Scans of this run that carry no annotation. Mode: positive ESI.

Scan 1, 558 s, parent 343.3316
[240.1777] 1000
[223.0278] 517
[325.2310] 384
[195.0666] 275
[294.2795] 239
[172.1054] 196
[285.2341] 183
[200.1870] 181
[104.9594] 169
[221.1324] 156
[326.2157] 100
[183.1449] 71
[321.2003] 52
[303.2574] 51

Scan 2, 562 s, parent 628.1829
[611.2805] 1000
[341.4062] 204
[610.5927] 112
[568.4758] 58
[269.2346] 57
[516.5251] 44
[429.2995] 38
[570.5731] 34
[498.4324] 33
[565.5759] 32
[592.6239] 26
[371.2289] 26
[584.1400] 25
[609.8671] 24

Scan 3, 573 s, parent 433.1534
[377.1045] 1000
[320.9965] 736
[388.2514] 400
[279.0728] 333
[323.0069] 318
[244.9805] 160
[215.1083] 125
[335.3088] 108
[223.0266] 108
[415.3689] 79
[416.4262] 71
[319.0086] 67
[387.2398] 61
[378.1547] 55

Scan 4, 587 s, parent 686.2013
[343.0146] 1000
[341.0173] 856
[361.0266] 756
[359.0289] 672
[357.0675] 567
[355.0701] 541
[221.0841] 500
[342.0182] 490
[431.0868] 463
[149.0447] 460
[225.0423] 365
[356.0706] 357
[360.0284] 351
[223.0798] 245

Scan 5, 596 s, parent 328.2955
[310.2404] 1000
[252.9680] 423
[311.2701] 410
[205.1050] 309
[206.0656] 234
[251.0648] 216
[256.2282] 196
[292.3457] 178
[104.9418] 115
[175.0553] 112
[255.2765] 102
[250.0980] 96
[207.1783] 85
[293.2634] 84

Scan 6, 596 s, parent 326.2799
[249.0909] 1000
[105.0331] 202
[171.0441] 138
[309.1246] 92
[266.9914] 75
[164.9213] 67
[308.2883] 64
[205.0864] 58
[98.9837] 53
[210.1196] 49
[275.9419] 41
[315.2966] 37
[116.8504] 36
[133.9757] 34

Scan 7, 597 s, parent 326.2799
[309.1660] 1000
[205.0427] 832
[308.2172] 683
[250.9722] 368
[249.0118] 279
[255.2419] 135
[291.2175] 134
[207.1034] 128
[294.2358] 125
[105.0477] 124
[266.1533] 82
[206.0847] 80
[267.1584] 50
[237.0640] 50

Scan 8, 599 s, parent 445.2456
[429.0654] 1000
[360.2777] 154
[427.2647] 139
[445.2437] 126
[399.3738] 82
[341.0488] 29
[385.2529] 27
[346.3886] 22

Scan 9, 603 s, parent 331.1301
[275.0956] 1000
[174.9707] 688
[231.0387] 468
[313.2324] 155
[83.0608] 101
[227.1107] 80
[180.9767] 70
[253.0794] 70
[276.1323] 64
[255.1454] 59
[271.2467] 58
[101.0219] 48
[301.1328] 39
[209.1703] 36

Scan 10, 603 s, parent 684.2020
[341.0173] 1000
[359.0284] 727
[221.0842] 485
[149.0448] 438
[225.0429] 373
[355.0696] 361
[285.0095] 282
[400.9843] 230
[281.0511] 225
[239.0948] 167
[299.0616] 160
[207.0321] 149
[266.9985] 138
[147.0656] 121

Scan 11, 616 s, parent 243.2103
[173.0414] 1000
[187.0755] 788
[161.0952] 433
[159.0145] 409
[215.1336] 381
[201.1008] 337
[145.0387] 328
[147.0661] 246
[130.9963] 228
[121.0684] 144
[132.9759] 125
[135.0402] 117
[175.0705] 104
[225.1600] 87

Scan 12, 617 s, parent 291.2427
[273.1910] 1000
[274.2532] 301
[275.2546] 293
[169.1134] 199
[151.0645] 198
[231.1979] 127
[207.0376] 127
[245.1913] 109
[235.1897] 109
[123.0346] 101
[149.1273] 97
[249.1862] 88
[217.0928] 88
[263.1880] 81

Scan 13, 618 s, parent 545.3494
[527.4263] 1000
[528.3004] 632
[469.3983] 379
[249.9376] 319
[500.9076] 319
[536.5754] 247
[485.2773] 206
[468.6848] 189
[509.0982] 174
[268.1426] 156
[256.1190] 149
[168.0090] 139
[510.5605] 137
[486.8225] 133

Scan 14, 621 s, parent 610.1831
[355.0697] 1000
[221.0842] 300
[285.0094] 216
[281.0510] 198
[149.0447] 142
[400.9839] 142
[299.0614] 137
[266.9987] 107
[415.0362] 96
[239.0948] 95
[147.0656] 50
[418.9952] 46
[344.9754] 36
[489.0563] 23

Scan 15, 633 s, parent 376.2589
[320.1498] 1000
[293.2052] 379
[318.2973] 308
[319.1734] 241
[358.3412] 229
[359.3643] 150
[302.2393] 136
[294.1980] 86
[306.3062] 69
[341.3506] 53
[151.0561] 53

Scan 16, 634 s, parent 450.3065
[392.2537] 1000
[308.1964] 536
[374.2430] 319
[394.0880] 177
[390.0542] 137
[260.9915] 126
[132.0809] 85
[338.0250] 77
[128.9538] 74
[393.0857] 66
[349.0176] 61
[438.2982] 54
[93.0871] 54
[185.0638] 51

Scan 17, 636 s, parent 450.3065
[392.3304] 1000
[394.1490] 373
[393.1895] 172
[432.2069] 86
[433.4734] 73
[390.1998] 68
[365.2342] 40
[391.2534] 26
[415.5088] 22

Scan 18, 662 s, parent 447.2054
[447.2057] 1000
[353.1874] 760
[391.1426] 329
[165.0312] 231
[297.1260] 103
[128.9535] 75
[149.0235] 73
[241.0622] 62
[196.0953] 36
[319.1811] 25
[270.2671] 25
[350.8348] 22
[438.3787] 22
[129.1155] 22

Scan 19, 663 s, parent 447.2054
[431.1855] 1000
[289.1030] 909
[391.2096] 811
[429.2987] 706
[141.1433] 658
[353.1820] 628
[430.4599] 364
[307.2373] 252
[401.3982] 225
[403.3923] 195
[387.2617] 177
[392.2961] 168
[354.3297] 123
[85.1041] 120

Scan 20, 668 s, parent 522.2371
[449.2278] 1000
[505.3136] 403
[504.5116] 399
[466.2249] 197
[513.5729] 190
[503.4122] 98
[478.3684] 59
[227.1168] 59
[410.2570] 59
[477.4420] 56
[318.3580] 52
[475.5637] 48
[464.2478] 47
[461.9993] 45

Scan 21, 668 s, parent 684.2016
[341.0176] 1000
[359.0285] 771
[355.0701] 695
[221.0844] 469
[429.0887] 398
[225.0432] 291
[149.0448] 265
[285.0097] 198
[281.0508] 176
[400.9847] 165
[239.0947] 149
[299.0620] 125
[207.0328] 91
[147.0658] 86

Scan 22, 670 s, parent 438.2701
[393.2856] 1000
[318.2686] 699
[421.2999] 469
[420.3623] 152
[392.3767] 136
[325.2301] 61
[337.2869] 55
[403.4500] 49
[378.3431] 36
[380.4015] 30
[375.2250] 26
[356.2661] 25
[231.0944] 24
[338.2837] 22

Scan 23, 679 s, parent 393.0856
[393.0863] 1000
[337.0236] 938
[308.1969] 442
[309.2001] 237
[374.2435] 166
[375.2473] 130
[163.0154] 47
[239.0467] 44
[207.1126] 29
[175.0154] 27
[139.0754] 25
[151.0154] 22

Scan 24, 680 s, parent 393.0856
[375.2948] 1000
[337.0453] 876
[374.2848] 646
[376.3163] 552
[308.1568] 170
[309.1893] 111
[237.1943] 32
[333.3126] 27
[338.0870] 25
[294.3449] 24
[193.1293] 23
[291.2640] 23

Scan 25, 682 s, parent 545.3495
[528.4753] 1000
[527.5036] 631
[487.4113] 191
[500.4163] 165
[513.3282] 143
[526.3169] 107
[485.3518] 98
[489.3080] 95
[460.3047] 92
[441.2707] 76
[501.2036] 73
[300.3113] 71
[323.3097] 66
[471.4133] 66

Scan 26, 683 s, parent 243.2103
[173.0963] 1000
[187.0975] 778
[159.0519] 459
[161.0804] 431
[147.0605] 376
[201.1190] 376
[145.0280] 363
[215.1344] 345
[131.0203] 275
[175.1004] 176
[135.0195] 156
[121.0434] 139
[132.9728] 128
[149.0628] 107

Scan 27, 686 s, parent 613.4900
[358.1300] 1000
[357.0945] 930
[356.1069] 654
[355.0723] 377
[359.1327] 298
[318.2414] 286
[531.4078] 239
[580.2564] 192
[596.3934] 168
[374.3502] 102
[595.5577] 100
[578.1736] 65
[483.3576] 63
[581.2125] 58

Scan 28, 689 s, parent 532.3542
[375.1720] 1000
[431.2343] 841
[487.2971] 301
[532.3558] 51
[319.1091] 42

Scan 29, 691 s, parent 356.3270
[338.3383] 1000
[318.2016] 643
[284.2642] 636
[339.3344] 413
[283.2154] 332
[268.0351] 297
[320.2286] 237
[266.9950] 149
[310.3585] 144
[302.2303] 134
[311.3843] 129
[149.0379] 124
[296.2019] 116
[234.2516] 113

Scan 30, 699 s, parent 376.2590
[320.1573] 1000
[319.1588] 247
[318.3637] 154
[358.2964] 70
[293.2285] 63
[321.2207] 55
[359.2815] 50
[302.2993] 37
[264.1306] 37

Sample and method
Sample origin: Homo sapiens
Acquired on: LTQ Orbitrap Velos
Time: 12 hours
Material: Calu-3 2B4 cells
Method: lipidomics, positive mode
Treatment: MERS-CoV delta16 mutant infection
Dataset: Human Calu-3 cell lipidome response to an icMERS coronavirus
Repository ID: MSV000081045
